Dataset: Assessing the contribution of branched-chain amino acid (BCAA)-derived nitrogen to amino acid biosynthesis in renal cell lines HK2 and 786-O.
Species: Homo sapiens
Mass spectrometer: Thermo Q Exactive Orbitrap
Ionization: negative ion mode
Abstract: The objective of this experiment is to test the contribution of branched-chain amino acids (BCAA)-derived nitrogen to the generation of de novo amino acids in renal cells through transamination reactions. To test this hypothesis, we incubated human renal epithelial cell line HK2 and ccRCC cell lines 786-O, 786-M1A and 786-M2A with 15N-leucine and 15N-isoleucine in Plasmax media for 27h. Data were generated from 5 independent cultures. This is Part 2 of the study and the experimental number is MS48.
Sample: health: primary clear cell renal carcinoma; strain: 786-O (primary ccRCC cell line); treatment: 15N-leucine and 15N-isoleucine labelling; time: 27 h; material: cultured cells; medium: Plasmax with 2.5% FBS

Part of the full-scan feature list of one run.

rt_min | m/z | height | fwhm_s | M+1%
10.08 | 146.065 | 2.3e6 | 15 | 2
10.08 | 319.026 | 2.2e6 | 15 | 8
10.08 | 128.035 | 1.1e6 | 16 | 5
10.10 | 87.045 | 1.2e6 | 8 | -
10.13 | 115.076 | 1.5e6 | 21 | -
10.15 | 131.046 | 3.8e6 | 15 | 5
10.19 | 87.045 | 1.1e6 | 6 | -
10.21 | 91.022 | 1.3e6 | 5 | -
10.31 | 91.022 | 1.3e6 | 8 | -
10.31 | 116.928 | 8.7e5 | 43 | -
10.36 | 172.957 | 7.4e6 | 44 | -
10.36 | 194.905 | 1.8e6 | 45 | -
10.36 | 232.924 | 1.8e6 | 19 | -
10.36 | 154.947 | 1.5e6 | 10 | -
10.36 | 90.971 | 9.2e5 | 40 | -
10.38 | 104.035 | 1.1e6 | 14 | -
10.40 | 161.045 | 4.8e6 | 13 | 7
10.42 | 102.056 | 2.3e6 | 5 | -
10.44 | 146.045 | 4.3e7 | 5 | -
10.44 | 147.042 | 1.3e7 | 5 | 8
10.44 | 218.066 | 2.8e6 | 9 | 10
10.44 | 121.029 | 9.0e5 | 21 | -
10.46 | 87.045 | 1.2e6 | 9 | -
10.48 | 91.022 | 1.5e6 | 31 | -
10.48 | 306.057 | 1.2e6 | 12 | 22
10.48 | 306.061 | 1.1e6 | 11 | -
10.50 | 308.071 | 5.2e6 | 15 | 20
10.50 | 613.159 | 1.5e6 | 11 | -
10.50 | 614.156 | 1.1e6 | 10 | 49
10.52 | 146.045 | 2.2e8 | 6 | -
10.52 | 306.075 | 1.6e8 | 14 | -
10.52 | 307.072 | 4.4e7 | 14 | 4
10.52 | 328.057 | 2.7e6 | 16 | -
10.52 | 152.534 | 1.8e6 | 12 | 11
10.52 | 272.088 | 1.3e6 | 14 | 8
10.54 | 123.902 | 1.6e6 | 11 | -
10.54 | 87.045 | 1.1e6 | 10 | -
10.56 | 188.056 | 4.0e6 | 16 | 9
10.56 | 129.038 | 1.3e6 | 7 | 16
10.58 | 189.053 | 1.1e6 | 16 | 8
